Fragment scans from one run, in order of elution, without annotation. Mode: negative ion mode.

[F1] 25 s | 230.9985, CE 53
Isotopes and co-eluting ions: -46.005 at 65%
(68.9960,100) (70.0189,18) (91.9891,42) (91.9942,25) (125.0627,21)

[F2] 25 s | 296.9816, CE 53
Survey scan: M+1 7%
(68.9961,100) (84.9112,24) (119.0518,27) (202.0396,25)

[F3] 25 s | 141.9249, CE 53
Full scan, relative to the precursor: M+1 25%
(71.0837,26) (80.1047,25) (99.9270,100) (109.9358,37) (110.9904,29)
(126.9563,25)

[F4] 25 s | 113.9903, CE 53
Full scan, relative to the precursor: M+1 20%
(53.9033,36) (68.9959,100) (69.0915,42) (102.9055,43)

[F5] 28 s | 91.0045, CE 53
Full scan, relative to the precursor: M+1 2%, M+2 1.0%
(59.0545,100)

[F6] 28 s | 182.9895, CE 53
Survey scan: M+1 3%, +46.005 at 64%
(68.9958,100) (112.9871,26)

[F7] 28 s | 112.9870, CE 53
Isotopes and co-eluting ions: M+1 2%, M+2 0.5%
(68.9959,100) (112.9871,4)

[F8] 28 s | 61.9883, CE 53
(61.9884,100)

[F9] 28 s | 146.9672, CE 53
(61.9884,100)

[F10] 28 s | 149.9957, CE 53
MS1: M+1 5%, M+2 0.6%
(50.6275,18) (61.8157,19) (62.9030,16) (71.3801,16) (106.0061,41)
(120.6823,20) (135.7888,23) (149.9960,100)

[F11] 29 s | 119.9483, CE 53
(61.9883,100) (91.9907,3)

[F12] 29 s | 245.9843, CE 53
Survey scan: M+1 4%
(61.9883,100)

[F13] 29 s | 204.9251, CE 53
(61.9883,100) (62.9950,11) (170.1021,13) (171.1147,14) (196.1124,14)

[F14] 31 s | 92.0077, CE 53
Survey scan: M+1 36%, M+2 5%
(68.9839,100) (69.5316,92)

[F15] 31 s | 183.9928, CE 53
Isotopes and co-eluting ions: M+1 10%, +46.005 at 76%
(50.0391,4) (68.9958,100) (69.9992,54) (112.9870,11) (113.9903,25)

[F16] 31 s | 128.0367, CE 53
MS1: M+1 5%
(63.3503,12) (66.9163,12) (73.1028,11) (98.6379,13) (128.0368,100)

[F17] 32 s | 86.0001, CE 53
(52.0225,6) (62.8358,7) (67.3926,6) (86.0002,100)

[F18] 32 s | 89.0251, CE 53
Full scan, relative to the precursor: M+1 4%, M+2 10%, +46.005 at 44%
(53.3224,9) (62.8425,11) (71.0369,10) (84.2009,10) (89.0253,100)

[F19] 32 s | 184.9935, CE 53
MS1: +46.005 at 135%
(53.5871,20) (56.5837,19) (64.4106,21) (68.9958,100) (73.2139,19)
(74.0760,19) (81.4938,22) (106.8297,20) (166.7729,24)

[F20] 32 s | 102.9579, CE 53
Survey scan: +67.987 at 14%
(53.4589,53) (55.1143,65) (55.2287,55) (61.9884,100) (69.3499,59)
(75.3802,69) (91.9904,72) (98.4717,66)

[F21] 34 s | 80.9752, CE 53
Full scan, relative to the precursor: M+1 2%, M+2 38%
(58.7295,100) (64.4439,82) (66.2501,88)

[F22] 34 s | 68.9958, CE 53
(50.5485,83) (52.7529,100) (55.3700,88)

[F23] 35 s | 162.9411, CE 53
(54.1867,3) (61.9884,100) (65.4823,3) (79.4451,3) (88.2259,4)

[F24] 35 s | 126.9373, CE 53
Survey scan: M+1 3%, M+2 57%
(59.6725,12) (66.7301,12) (69.8603,13) (70.6169,12) (82.9468,100)

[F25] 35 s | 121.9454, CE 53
(61.9883,100) (69.8440,3) (83.3042,4)

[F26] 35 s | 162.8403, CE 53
(52.7074,4) (57.8800,4) (61.9883,100) (62.1669,3) (67.3773,4)
(91.9915,4) (103.2477,4) (130.4813,4) (162.8404,19)

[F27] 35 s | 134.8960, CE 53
(65.0147,28) (76.0613,17) (91.9900,18) (92.0262,82) (99.9268,90)
(134.8961,100)

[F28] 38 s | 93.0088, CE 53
(62.9840,21) (64.0067,26) (65.0146,79) (93.0103,100)

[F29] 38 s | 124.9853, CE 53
(54.9348,4) (61.9883,100) (68.0968,5) (96.9612,23) (100.0453,5)
(103.0692,5)

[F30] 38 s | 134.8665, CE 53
(65.0146,13) (92.0264,40) (99.9268,53) (134.8668,100)

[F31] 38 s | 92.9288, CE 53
(64.0068,55) (65.0145,100) (92.9289,70)

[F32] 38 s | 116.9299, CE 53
(73.0297,29) (91.9893,8) (99.9267,100) (116.9300,46)

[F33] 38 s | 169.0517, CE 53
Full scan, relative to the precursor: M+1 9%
(51.1943,69) (51.2683,58) (52.5991,66) (52.8150,61) (64.4682,65)
(76.1545,63) (83.0142,100) (91.9910,92) (137.3464,79) (169.0528,90)

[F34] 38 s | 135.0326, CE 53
(65.0146,32) (66.0100,19) (91.9924,25) (92.0264,100) (99.9268,81)
(103.0381,18) (135.0327,67)

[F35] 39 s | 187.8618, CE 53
(51.9620,9) (61.9883,100) (70.9922,8) (71.0981,9) (91.9921,12)
(132.8765,9) (137.0400,9) (141.8697,51) (159.8803,31) (175.8103,11)

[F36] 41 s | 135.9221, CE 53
(51.6144,12) (58.2906,13) (61.9883,100) (64.1947,13) (88.5191,14)
(121.9683,19)

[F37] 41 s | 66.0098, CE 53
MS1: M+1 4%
(62.7236,2) (66.0099,100)

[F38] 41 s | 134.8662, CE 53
(66.0097,11) (68.0732,10) (90.8979,10) (92.0263,62) (99.9268,71)
(126.9210,10) (134.8667,100)

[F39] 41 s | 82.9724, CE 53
(51.9142,93) (57.8005,100) (59.2432,94) (62.5496,97) (68.9323,98)

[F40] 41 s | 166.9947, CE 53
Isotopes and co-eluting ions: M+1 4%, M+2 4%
(68.9959,100) (76.1563,19) (101.7934,26)

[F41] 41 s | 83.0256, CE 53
(57.0018,12) (83.0257,100)

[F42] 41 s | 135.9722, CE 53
(58.0629,14) (61.9884,100) (65.9987,15) (91.9920,24) (100.9272,14)
(135.9724,17)

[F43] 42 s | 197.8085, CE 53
(70.9478,23) (71.4158,31) (71.7933,23) (77.5542,24) (121.7318,27)
(160.8436,31) (162.8404,100)

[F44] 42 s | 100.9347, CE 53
(51.2345,67) (77.7717,77) (91.9889,100)

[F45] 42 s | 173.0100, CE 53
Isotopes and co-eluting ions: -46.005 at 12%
(50.0039,51) (64.1246,60) (65.4843,67) (81.9621,65) (91.9920,100)

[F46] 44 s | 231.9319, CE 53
(88.9089,36) (91.9894,79) (99.9274,100) (195.0274,59) (214.1448,50)

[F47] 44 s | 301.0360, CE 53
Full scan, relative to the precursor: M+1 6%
(58.9398,23) (59.8925,25) (78.9662,91) (81.0279,31) (91.9889,68)
(91.9939,33) (96.9772,100) (98.0747,27) (130.9822,40) (131.8800,27)
(134.1496,38) (134.9931,46) (150.9889,41) (165.8374,30) (209.0098,66)
(229.0155,72)

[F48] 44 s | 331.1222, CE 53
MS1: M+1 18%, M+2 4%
(67.0287,10) (76.9948,10) (79.9580,37) (91.9917,22) (95.9534,16)
(96.9612,100)

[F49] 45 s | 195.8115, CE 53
(68.5231,22) (73.5771,21) (91.9882,75) (91.9944,100) (160.8436,86)
(191.6665,21)

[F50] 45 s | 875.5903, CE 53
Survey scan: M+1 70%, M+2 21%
(79.9577,100) (80.9656,24) (91.9903,5) (875.5946,12)

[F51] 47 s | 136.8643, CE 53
(66.0424,19) (74.0662,20) (87.9529,21) (96.9591,21) (99.9269,31)
(136.8642,100)

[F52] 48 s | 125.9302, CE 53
(54.5452,34) (54.8759,36) (57.2137,40) (62.4334,41) (80.4979,50)
(91.9884,100) (91.9942,75) (97.1807,40)

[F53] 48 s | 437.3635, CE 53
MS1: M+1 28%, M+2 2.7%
(50.9135,15) (91.9886,71) (91.9947,38) (93.0529,21) (102.0464,18)
(174.8510,28) (437.3639,100)

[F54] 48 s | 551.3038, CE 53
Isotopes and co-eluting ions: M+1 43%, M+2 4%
(79.9577,22) (91.9925,10) (96.9611,100) (551.3027,12)

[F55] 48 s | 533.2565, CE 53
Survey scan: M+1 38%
(51.0222,3) (79.9579,14) (90.0429,4) (91.9903,7) (96.9611,100)
(193.8290,4) (533.2569,8)

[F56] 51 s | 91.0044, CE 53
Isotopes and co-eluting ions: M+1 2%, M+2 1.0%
(52.7107,72) (53.5341,79) (60.1024,70) (78.8470,100) (86.4337,82)

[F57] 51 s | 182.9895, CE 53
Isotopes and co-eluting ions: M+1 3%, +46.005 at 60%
(68.9959,100) (112.9871,23)

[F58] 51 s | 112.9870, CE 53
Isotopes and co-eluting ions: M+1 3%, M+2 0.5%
(68.9959,100) (112.9870,5)

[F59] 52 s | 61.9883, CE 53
(61.9883,100)

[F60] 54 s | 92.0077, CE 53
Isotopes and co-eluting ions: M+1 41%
(56.6677,83) (70.5460,97) (75.1607,90) (81.5291,100) (90.2146,98)

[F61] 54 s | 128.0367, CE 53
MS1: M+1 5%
(89.8623,25) (91.9894,47) (91.9943,34) (128.0370,100)

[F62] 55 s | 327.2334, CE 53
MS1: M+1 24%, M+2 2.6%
(60.2131,19) (65.1552,20) (71.3501,21) (84.5148,20) (91.9928,100)
(92.6132,19) (129.3231,25) (145.3301,19)

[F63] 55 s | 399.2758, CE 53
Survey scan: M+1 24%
(62.0394,27) (79.9577,76) (81.8951,27) (81.9879,27) (91.9902,100)
(144.0472,30)

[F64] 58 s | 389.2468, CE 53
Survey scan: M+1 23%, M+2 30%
(58.0015,4) (63.9625,25) (79.9577,100) (80.9656,29) (91.9924,11)
(197.9962,5)

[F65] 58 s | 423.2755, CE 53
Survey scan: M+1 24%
(79.9579,100) (80.1140,16) (80.9656,27) (91.9922,17) (96.9611,54)
(131.0914,15) (149.9970,19) (204.8058,17)

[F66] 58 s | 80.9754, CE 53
(58.1368,100)

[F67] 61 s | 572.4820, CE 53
(62.0264,20) (79.9576,24) (91.9927,100) (145.8266,25) (154.8066,27)
(459.5560,28) (505.8264,30)

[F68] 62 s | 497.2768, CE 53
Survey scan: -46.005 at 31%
(79.9578,100) (80.9657,13) (106.9822,9) (124.0090,4) (497.2775,98)

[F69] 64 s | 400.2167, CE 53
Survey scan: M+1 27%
(68.0518,18) (78.9675,16) (79.9579,100) (124.0088,48) (333.7713,22)

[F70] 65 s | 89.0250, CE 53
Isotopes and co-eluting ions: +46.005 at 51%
(51.7597,8) (54.3421,7) (55.6931,7) (57.1038,8) (60.4593,8)
(61.4360,8) (62.6496,7) (71.8562,8) (74.2638,8) (75.2486,8)
(89.0253,100)

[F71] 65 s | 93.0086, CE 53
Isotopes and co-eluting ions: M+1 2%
(51.8896,84) (58.8608,80) (80.3727,78) (88.1550,100)

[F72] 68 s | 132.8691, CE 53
(50.9103,11) (57.0449,11) (91.9910,61) (132.8691,100)

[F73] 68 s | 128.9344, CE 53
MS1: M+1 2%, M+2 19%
(60.3324,12) (84.9438,100) (91.9904,59)

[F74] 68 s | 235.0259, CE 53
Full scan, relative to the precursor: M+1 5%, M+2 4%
(55.0496,48) (76.8126,44) (79.9581,58) (90.5929,47) (91.9917,100)
(108.2714,46) (110.7780,43)

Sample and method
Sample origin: Mus musculus
Mass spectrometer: Thermo Q Exactive Orbitrap
Sample: time: 4 h after injection; treatment: vehicle (saline); material: duodenum intestinal content; sample source: Intestinal content; treatment group: Vehicle; chromatography: HILIC; Merck SeQuant ZIC-HILIC (150 x 2.1 mm, 5 µm)
Data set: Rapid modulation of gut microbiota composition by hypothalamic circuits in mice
